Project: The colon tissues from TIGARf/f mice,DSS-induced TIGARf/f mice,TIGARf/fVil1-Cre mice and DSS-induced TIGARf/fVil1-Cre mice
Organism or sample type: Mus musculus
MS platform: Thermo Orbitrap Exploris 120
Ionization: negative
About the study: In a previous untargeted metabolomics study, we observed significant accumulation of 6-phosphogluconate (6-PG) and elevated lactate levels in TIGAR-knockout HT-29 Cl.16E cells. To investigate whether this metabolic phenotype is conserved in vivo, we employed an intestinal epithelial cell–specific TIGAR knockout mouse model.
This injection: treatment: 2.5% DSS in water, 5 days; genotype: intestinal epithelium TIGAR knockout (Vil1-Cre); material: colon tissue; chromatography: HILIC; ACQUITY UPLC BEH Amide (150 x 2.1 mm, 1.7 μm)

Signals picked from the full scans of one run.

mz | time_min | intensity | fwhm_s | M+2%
182.032 | 5.73 | 1.2e6 | 2 | -
139.026 | 5.73 | 7.1e5 | 2 | 13
96.020 | 5.73 | 2.8e5 | 3 | -
403.000 | 5.73 | 2.5e5 | 7 | -
166.029 | 5.73 | 5.2e5 | 2 | -
143.991 | 5.73 | 4.0e5 | 4 | -
305.023 | 5.74 | 6.1e5 | 5 | -
387.026 | 5.74 | 2.0e5 | 3 | -
146.966 | 5.74 | 6.7e5 | 3 | -
169.878 | 5.74 | 1.8e5 | 6 | -
112.986 | 5.75 | 8.1e5 | 5 | -
75.009 | 5.75 | 5.0e5 | 3 | -
83.025 | 5.75 | 3.4e5 | 5 | -
269.088 | 5.75 | 3.2e5 | 4 | -
79.957 | 5.75 | 2.9e5 | 1 | -
242.052 | 5.75 | 3.7e5 | 4 | -
188.014 | 5.75 | 3.5e5 | 2 | -
366.109 | 5.75 | 3.4e5 | 2 | -
224.959 | 5.75 | 2.5e5 | 1 | -
221.984 | 5.75 | 2.0e5 | 1 | -
126.020 | 5.76 | 8.2e5 | 3 | -
144.030 | 5.76 | 8.0e5 | 4 | -
304.071 | 5.76 | 5.1e5 | 2 | -
491.155 | 5.76 | 1.6e5 | 4 | -
364.091 | 5.76 | 6.0e5 | 4 | -
273.000 | 5.76 | 6.0e5 | 4 | -
145.014 | 5.76 | 5.3e5 | 3 | -
558.989 | 5.76 | 4.7e5 | 1 | -
418.000 | 5.76 | 4.0e5 | 1 | -
82.030 | 5.76 | 3.8e5 | 4 | -
126.012 | 5.77 | 1.4e6 | 1 | -
110.985 | 5.77 | 2.7e5 | 2 | -
809.018 | 5.77 | 2.4e5 | 3 | -
934.033 | 5.77 | 1.8e5 | 1 | -
278.981 | 5.77 | 3.9e5 | 3 | -
912.050 | 5.77 | 2.0e5 | 2 | -
787.036 | 5.77 | 5.1e5 | 2 | -
134.895 | 5.77 | 3.7e5 | 2 | -
165.019 | 5.77 | 2.9e5 | 3 | -
662.022 | 5.77 | 2.8e5 | 3 | -
999.109 | 5.78 | 9.5e5 | 2 | 41
537.007 | 5.78 | 9.4e5 | 2 | 24
125.004 | 5.78 | 8.7e5 | 3 | -
771.063 | 5.78 | 7.5e5 | 2 | 27
122.976 | 5.78 | 6.0e5 | 2 | -
203.087 | 5.78 | 3.8e5 | 3 | -
106.981 | 5.78 | 3.5e5 | 2 | -
81.953 | 5.78 | 3.1e5 | 2 | -
1021.092 | 5.78 | 2.9e5 | 2 | 38
121.030 | 5.78 | 2.5e5 | 3 | -
94.981 | 5.78 | 2.2e5 | 2 | -
121.972 | 5.78 | 2.1e5 | 2 | -
205.922 | 5.78 | 1.9e5 | 2 | -
521.033 | 5.78 | 1.2e6 | 3 | 18
396.018 | 5.78 | 6.3e5 | 2 | -
896.076 | 5.78 | 4.6e5 | 2 | 35
646.048 | 5.78 | 4.3e5 | 2 | -
937.601 | 5.78 | 3.1e5 | 1 | -
137.987 | 5.78 | 3.0e5 | 2 | -
80.965 | 5.78 | 2.9e5 | 3 | -
411.993 | 5.78 | 2.7e5 | 3 | -
116.929 | 5.78 | 2.3e5 | 16 | -
259.013 | 5.78 | 2.0e5 | 4 | -
211.001 | 5.79 | 7.6e5 | 2 | -
116.035 | 5.79 | 6.5e5 | 2 | -
74.025 | 5.79 | 3.4e5 | 2 | -
281.997 | 5.79 | 2.8e5 | 3 | -
136.892 | 5.79 | 1.7e5 | 2 | -
475.124 | 5.79 | 1.6e5 | 2 | -
684.004 | 5.79 | 1.6e5 | 2 | -
350.109 | 5.79 | 2.6e5 | 4 | -
793.044 | 5.79 | 2.2e5 | 2 | -
418.000 | 5.80 | 4.6e5 | 1 | -
543.015 | 5.80 | 3.5e5 | 3 | -
433.974 | 5.80 | 3.2e5 | 4 | -
217.083 | 5.80 | 3.1e5 | 2 | -
98.025 | 5.80 | 2.0e5 | 8 | -
403.102 | 5.80 | 6.2e5 | 5 | -
580.972 | 5.80 | 3.5e5 | 1 | -
564.997 | 5.80 | 2.8e5 | 1 | -
515.977 | 5.80 | 1.8e5 | 1 | -
387.107 | 5.80 | 1.7e5 | 4 | -
206.010 | 5.81 | 1.1e6 | 5 | -
167.878 | 5.81 | 2.3e5 | 15 | -
396.218 | 5.81 | 1.8e5 | 14 | -
224.959 | 5.81 | 2.5e5 | 2 | -
429.136 | 5.81 | 1.7e5 | 3 | -
302.073 | 5.81 | 1.6e5 | 2 | -
409.311 | 5.82 | 1.2e6 | 13 | 6
85.004 | 5.82 | 9.9e5 | 3 | -
116.072 | 5.82 | 7.5e5 | 3 | -
96.020 | 5.82 | 4.7e5 | 2 | -
341.083 | 5.82 | 3.6e5 | 6 | -
83.025 | 5.82 | 3.1e5 | 11 | -
234.976 | 5.82 | 2.3e5 | 15 | 39
196.059 | 5.82 | 1.7e5 | 3 | -
275.032 | 5.82 | 3.5e5 | 2 | -
279.060 | 5.83 | 2.9e5 | 1 | -
114.056 | 5.84 | 8.6e5 | 2 | -
156.991 | 5.84 | 8.5e5 | 13 | -
210.038 | 5.84 | 7.8e5 | 2 | -
278.088 | 5.84 | 3.0e5 | 4 | -
204.078 | 5.84 | 2.8e5 | 7 | -
221.031 | 5.84 | 3.2e5 | 6 | -
134.047 | 5.85 | 1.3e6 | 10 | -
127.001 | 5.85 | 1.8e5 | 3 | -
162.940 | 5.86 | 1.7e5 | 11 | -
87.009 | 5.87 | 4.0e5 | 1 | -
158.939 | 5.87 | 2.8e5 | 19 | -
119.976 | 5.88 | 4.7e5 | 2 | -
103.040 | 5.88 | 2.4e5 | 3 | -
112.986 | 5.89 | 6.0e5 | 2 | -
335.069 | 5.89 | 1.6e5 | 2 | -
319.095 | 5.89 | 8.5e5 | 2 | 4
322.069 | 5.89 | 6.7e5 | 2 | 5
154.947 | 5.89 | 2.1e5 | 13 | -
223.082 | 5.90 | 1.6e5 | 2 | -
85.004 | 5.90 | 1.2e6 | 4 | -
141.021 | 5.90 | 2.5e5 | 1 | -
119.947 | 5.90 | 1.6e5 | 6 | -
112.986 | 5.92 | 4.7e5 | 7 | -
116.973 | 5.93 | 2.0e5 | 7 | -
360.071 | 5.95 | 2.1e5 | 2 | -
119.947 | 5.95 | 1.8e5 | 6 | -
119.976 | 5.95 | 2.3e5 | 1 | -
72.993 | 5.95 | 1.8e5 | 8 | -
85.004 | 5.96 | 1.1e6 | 5 | -
127.001 | 5.96 | 2.0e5 | 6 | -
181.029 | 5.97 | 7.0e5 | 2 | -
495.170 | 5.97 | 2.2e5 | 4 | -
143.991 | 5.98 | 7.0e5 | 10 | -
119.976 | 5.98 | 2.1e5 | 3 | -
287.052 | 6.01 | 1.6e5 | 1 | -
498.355 | 6.01 | 4.0e5 | 1 | -
83.025 | 6.01 | 2.7e5 | 1 | -
188.083 | 6.01 | 1.8e5 | 1 | -
470.323 | 6.02 | 2.1e5 | 1 | -
235.974 | 6.02 | 3.8e5 | 2 | -
299.006 | 6.02 | 3.7e5 | 4 | -
320.997 | 6.02 | 3.0e5 | 13 | -
381.009 | 6.02 | 2.5e5 | 2 | -
70.338 | 6.03 | 1.3e6 | 1 | -
89.024 | 6.03 | 1.1e6 | 7 | -
485.003 | 6.03 | 9.6e5 | 7 | -
87.009 | 6.03 | 7.5e5 | 4 | -
895.017 | 6.03 | 3.8e5 | 1 | -
280.979 | 6.03 | 3.8e5 | 7 | -
526.988 | 6.03 | 2.8e5 | 1 | -
731.012 | 6.04 | 1.2e6 | 6 | -
973.027 | 6.04 | 7.9e5 | 5 | -
76.256 | 6.04 | 3.5e5 | 1 | -
137.759 | 6.04 | 3.4e5 | 1 | -
813.015 | 6.04 | 7.7e5 | 6 | -
879.546 | 6.04 | 7.3e5 | 3 | -
70.449 | 6.04 | 7.1e5 | 3 | -
932.026 | 6.04 | 6.6e5 | 3 | -
891.024 | 6.04 | 5.9e5 | 4 | -
470.010 | 6.04 | 5.0e5 | 2 | -
116.972 | 6.04 | 4.3e5 | 13 | -
82.004 | 6.04 | 3.9e5 | 3 | -
538.020 | 6.04 | 3.8e5 | 4 | -
201.071 | 6.04 | 3.7e5 | 3 | -
809.021 | 6.04 | 3.7e5 | 4 | -
865.028 | 6.04 | 3.5e5 | 3 | -
701.022 | 6.05 | 1.4e6 | 3 | -
88.561 | 6.05 | 1.2e6 | 3 | -
209.004 | 6.05 | 1.2e6 | 4 | -
838.043 | 6.05 | 9.9e5 | 1 | -
850.022 | 6.05 | 7.8e5 | 3 | -
97.672 | 6.05 | 7.1e5 | 3 | -
783.025 | 6.05 | 6.3e5 | 3 | -
79.561 | 6.05 | 5.5e5 | 3 | -
288.008 | 6.05 | 5.2e5 | 2 | -
106.784 | 6.05 | 5.1e5 | 3 | -
636.010 | 6.05 | 4.8e5 | 7 | -
463.012 | 6.05 | 4.6e5 | 7 | -
96.757 | 6.05 | 4.3e5 | 3 | -
117.258 | 6.05 | 2.9e5 | 4 | -
1043.552 | 6.05 | 1.2e6 | 3 | -
920.547 | 6.05 | 1.1e6 | 3 | -
362.981 | 6.05 | 4.9e5 | 7 | -
607.454 | 6.05 | 4.7e5 | 3 | -
608.991 | 6.05 | 3.6e5 | 6 | -
203.074 | 6.05 | 3.1e5 | 3 | -
534.016 | 6.05 | 2.8e5 | 4 | -
173.057 | 6.06 | 7.3e5 | 2 | -
973.530 | 6.06 | 6.3e5 | 3 | -
345.015 | 6.06 | 5.8e5 | 7 | -
526.988 | 6.06 | 4.0e5 | 4 | -
949.020 | 6.06 | 3.5e5 | 4 | -
574.993 | 6.06 | 8.6e5 | 6 | -
1014.030 | 6.06 | 6.5e5 | 4 | -
427.018 | 6.06 | 5.8e5 | 7 | -
127.997 | 6.06 | 3.4e5 | 5 | -
242.043 | 6.07 | 4.9e5 | 1 | -
1031.025 | 6.07 | 4.0e5 | 2 | -
93.021 | 6.07 | 3.3e5 | 2 | -
690.994 | 6.07 | 3.1e5 | 2 | -
355.994 | 6.07 | 2.9e5 | 2 | -
985.009 | 6.07 | 1.2e6 | 5 | -
509.022 | 6.07 | 6.3e5 | 6 | -
444.984 | 6.07 | 4.0e5 | 5 | -
196.994 | 6.07 | 3.9e5 | 2 | -
656.996 | 6.08 | 1.1e6 | 6 | -
492.990 | 6.08 | 5.7e5 | 6 | -
895.017 | 6.08 | 4.8e5 | 3 | -
410.987 | 6.08 | 4.4e5 | 7 | -
718.012 | 6.08 | 3.2e5 | 4 | -
171.027 | 6.08 | 2.8e5 | 4 | -
568.010 | 6.08 | 2.2e5 | 4 | -
821.002 | 6.08 | 1.3e6 | 6 | -
738.999 | 6.09 | 1.2e6 | 6 | -
299.006 | 6.09 | 5.1e5 | 7 | -
732.016 | 6.09 | 2.6e5 | 1 | -
658.000 | 6.09 | 2.5e5 | 2 | -
403.000 | 6.10 | 8.2e5 | 7 | -
554.007 | 6.10 | 6.8e5 | 7 | -
381.009 | 6.10 | 3.0e5 | 5 | -
263.013 | 6.10 | 2.9e5 | 3 | -
791.982 | 6.10 | 2.1e5 | 1 | -
836.977 | 6.10 | 1.9e5 | 3 | -
320.997 | 6.11 | 3.0e5 | 5 | -
390.000 | 6.11 | 8.1e5 | 8 | -
472.004 | 6.12 | 6.3e5 | 6 | -
307.998 | 6.12 | 6.2e5 | 7 | -
235.974 | 6.12 | 4.5e5 | 5 | -
225.994 | 6.12 | 7.8e5 | 6 | -
754.974 | 6.12 | 1.8e5 | 6 | -
495.380 | 6.12 | 2.0e5 | 3 | -
672.971 | 6.13 | 1.7e5 | 9 | -
396.218 | 6.13 | 1.9e5 | 55 | -
119.017 | 6.14 | 1.1e6 | 6 | -
498.355 | 6.14 | 6.0e5 | 4 | 5
470.323 | 6.14 | 3.3e5 | 4 | -
442.292 | 6.14 | 1.8e5 | 2 | -
160.098 | 6.14 | 1.7e5 | 2 | -
112.986 | 6.15 | 3.8e5 | 9 | -
83.025 | 6.15 | 2.8e5 | 9 | -
134.047 | 6.16 | 7.3e5 | 6 | -
637.442 | 6.16 | 3.8e5 | 2 | -
204.078 | 6.16 | 2.8e5 | 5 | -
141.011 | 6.17 | 1.6e5 | 4 | -
409.311 | 6.18 | 8.9e5 | 11 | -
524.358 | 6.18 | 5.6e5 | 2 | -
410.314 | 6.20 | 2.8e5 | 11 | -
85.004 | 6.22 | 1.3e6 | 9 | -
156.991 | 6.23 | 3.0e5 | 19 | -
411.273 | 6.23 | 1.6e5 | 2 | -
143.991 | 6.25 | 6.2e5 | 6 | -
116.929 | 6.25 | 2.0e5 | 6 | -
116.973 | 6.25 | 1.9e5 | 5 | -
83.025 | 6.26 | 1.9e5 | 1 | -
119.947 | 6.29 | 1.9e5 | 15 | -
147.041 | 6.29 | 1.8e5 | 3 | -
232.925 | 6.30 | 1.6e5 | 15 | -
115.004 | 6.30 | 2.3e5 | 3 | -
116.973 | 6.30 | 1.9e5 | 6 | -
85.004 | 6.30 | 8.4e5 | 5 | -
116.929 | 6.31 | 3.1e5 | 4 | -
158.939 | 6.31 | 2.3e5 | 19 | -
83.025 | 6.31 | 1.9e5 | 3 | -
211.001 | 6.32 | 2.0e5 | 2 | -
597.387 | 6.33 | 6.9e5 | 2 | 8
116.929 | 6.33 | 3.2e5 | 1 | -
112.986 | 6.33 | 4.0e5 | 8 | -
241.012 | 6.34 | 5.0e5 | 3 | -
71.014 | 6.35 | 2.3e5 | 3 | -
303.033 | 6.35 | 4.7e5 | 2 | -
116.929 | 6.35 | 3.4e5 | 2 | -
325.015 | 6.35 | 1.8e5 | 2 | -
85.004 | 6.37 | 1.1e6 | 4 | -
695.507 | 6.38 | 2.4e5 | 2 | 9
758.503 | 6.38 | 1.9e5 | 2 | 11
416.052 | 6.38 | 1.6e5 | 2 | -
170.043 | 6.38 | 1.3e6 | 3 | -
194.906 | 6.38 | 2.3e5 | 5 | -
334.050 | 6.38 | 2.3e5 | 2 | -
252.046 | 6.38 | 1.6e5 | 2 | -
115.004 | 6.39 | 5.6e5 | 6 | -
116.929 | 6.39 | 3.8e5 | 3 | -
199.070 | 6.39 | 3.8e5 | 2 | -
71.014 | 6.39 | 3.2e5 | 7 | -
246.030 | 6.39 | 1.9e5 | 3 | -
228.051 | 6.39 | 3.6e5 | 6 | -
105.019 | 6.39 | 2.5e5 | 2 | -
315.081 | 6.39 | 2.3e5 | 2 | -
196.029 | 6.39 | 1.8e5 | 2 | -
172.958 | 6.39 | 3.3e5 | 17 | -
154.947 | 6.39 | 3.3e5 | 17 | -
112.052 | 6.40 | 4.1e5 | 1 | -
87.009 | 6.40 | 2.1e5 | 3 | -
498.355 | 6.40 | 2.1e5 | 6 | -
398.123 | 6.40 | 1.7e5 | 6 | -
85.004 | 6.40 | 8.1e5 | 2 | -
241.092 | 6.40 | 7.9e5 | 4 | -
112.986 | 6.40 | 4.5e5 | 9 | -
75.009 | 6.40 | 4.3e5 | 1 | -
150.042 | 6.40 | 2.7e5 | 7 | -
204.078 | 6.40 | 2.5e5 | 6 | -
432.210 | 6.40 | 1.6e5 | 2 | -
146.082 | 6.41 | 1.2e6 | 2 | -
321.083 | 6.41 | 7.9e5 | 2 | -
220.119 | 6.41 | 5.2e5 | 2 | -
444.218 | 6.41 | 1.9e5 | 2 | -
291.167 | 6.41 | 8.9e5 | 2 | 11
469.339 | 6.41 | 6.7e5 | 2 | -
187.109 | 6.41 | 3.2e5 | 3 | -
265.103 | 6.41 | 2.9e5 | 3 | -
422.237 | 6.41 | 2.5e5 | 2 | -
165.040 | 6.41 | 2.4e5 | 3 | -
103.004 | 6.41 | 2.3e5 | 3 | -
195.051 | 6.41 | 1.6e5 | 3 | -
135.030 | 6.42 | 8.0e5 | 3 | -
105.019 | 6.42 | 6.2e5 | 3 | -
163.025 | 6.42 | 4.7e5 | 3 | -
459.221 | 6.42 | 3.5e5 | 2 | -
72.993 | 6.42 | 3.4e5 | 3 | -
553.306 | 6.42 | 1.9e5 | 2 | -
73.030 | 6.42 | 1.8e5 | 12 | -
815.445 | 6.42 | 1.6e5 | 2 | -
299.088 | 6.42 | 9.1e5 | 3 | 9
261.132 | 6.42 | 8.4e5 | 2 | -
202.079 | 6.42 | 5.9e5 | 4 | -
392.201 | 6.42 | 5.8e5 | 2 | -
523.271 | 6.42 | 4.9e5 | 2 | -
654.340 | 6.42 | 4.8e5 | 2 | -
213.017 | 6.42 | 4.5e5 | 3 | -
785.409 | 6.42 | 4.1e5 | 2 | -
545.253 | 6.42 | 3.9e5 | 2 | -
676.322 | 6.42 | 3.5e5 | 2 | -
83.025 | 6.42 | 2.8e5 | 21 | -
89.037 | 6.42 | 2.3e5 | 3 | -
128.035 | 6.42 | 2.2e5 | 3 | -
288.052 | 6.42 | 2.0e5 | 3 | -
807.391 | 6.42 | 1.7e5 | 2 | -
209.155 | 6.42 | 1.6e5 | 4 | -
112.052 | 6.43 | 9.2e5 | 2 | -
101.024 | 6.43 | 4.5e5 | 3 | -
414.183 | 6.43 | 2.3e5 | 2 | -
698.304 | 6.43 | 1.7e5 | 3 | -
212.065 | 6.43 | 1.3e6 | 5 | -
120.032 | 6.43 | 3.4e5 | 18 | -
197.029 | 6.43 | 2.4e5 | 3 | -
567.235 | 6.43 | 1.9e5 | 3 | -
436.165 | 6.44 | 1.2e6 | 3 | 2
173.018 | 6.44 | 5.5e5 | 4 | -
452.139 | 6.44 | 3.1e5 | 3 | -
605.190 | 6.44 | 2.1e5 | 2 | -
589.216 | 6.44 | 4.3e5 | 2 | -
167.878 | 6.44 | 2.2e5 | 72 | -
169.878 | 6.44 | 2.1e5 | 70 | -
188.021 | 6.45 | 2.1e5 | 5 | -
365.116 | 6.45 | 1.9e5 | 2 | -
518.168 | 6.45 | 1.7e5 | 1 | -
315.081 | 6.46 | 2.2e5 | 3 | -
207.064 | 6.46 | 1.8e5 | 3 | -
330.021 | 6.46 | 1.6e5 | 2 | -
327.046 | 6.47 | 1.6e5 | 2 | -
115.004 | 6.48 | 3.7e5 | 12 | -
116.929 | 6.48 | 3.1e5 | 6 | -
223.020 | 6.50 | 2.7e5 | 14 | -
93.021 | 6.50 | 1.8e5 | 1 | -
143.991 | 6.51 | 4.3e5 | 22 | -
305.023 | 6.51 | 3.2e5 | 13 | -
387.026 | 6.51 | 2.0e5 | 12 | -
241.012 | 6.51 | 3.0e5 | 3 | -
85.004 | 6.52 | 7.6e5 | 3 | -
93.021 | 6.52 | 1.8e5 | 1 | -
74.025 | 6.53 | 4.3e5 | 1 | -
112.986 | 6.53 | 3.6e5 | 12 | -
173.093 | 6.54 | 2.3e5 | 5 | -
290.088 | 6.55 | 3.3e5 | 2 | -
74.025 | 6.56 | 1.1e6 | 4 | -
200.054 | 6.56 | 5.1e5 | 10 | -
203.029 | 6.56 | 1.3e6 | 11 | 1
112.052 | 6.56 | 3.0e5 | 8 | -
259.091 | 6.56 | 2.5e5 | 4 | -
116.047 | 6.56 | 1.9e5 | 2 | -
71.014 | 6.57 | 1.9e5 | 8 | -
445.131 | 6.59 | 1.8e5 | 4 | -
127.051 | 6.60 | 2.1e5 | 3 | -
89.024 | 6.63 | 5.8e5 | 1 | -
216.051 | 6.63 | 1.6e5 | 5 | -
89.024 | 6.67 | 6.3e5 | 3 | -
232.014 | 6.69 | 1.8e5 | 6 | -
89.024 | 6.69 | 5.9e5 | 1 | -
156.028 | 6.69 | 4.9e5 | 6 | -
194.906 | 6.69 | 2.9e5 | 12 | -
85.004 | 6.70 | 6.4e5 | 2 | -
116.929 | 6.70 | 3.6e5 | 9 | -
112.986 | 6.71 | 3.5e5 | 3 | -
116.929 | 6.71 | 3.4e5 | 3 | -
93.021 | 6.71 | 1.8e5 | 10 | -
102.056 | 6.72 | 2.2e5 | 3 | -
112.052 | 6.72 | 2.8e5 | 5 | -
75.009 | 6.72 | 1.8e5 | 6 | -
85.004 | 6.74 | 7.6e5 | 7 | -
119.947 | 6.74 | 2.0e5 | 18 | -
161.046 | 6.76 | 4.4e5 | 3 | -
116.929 | 6.76 | 3.1e5 | 3 | -
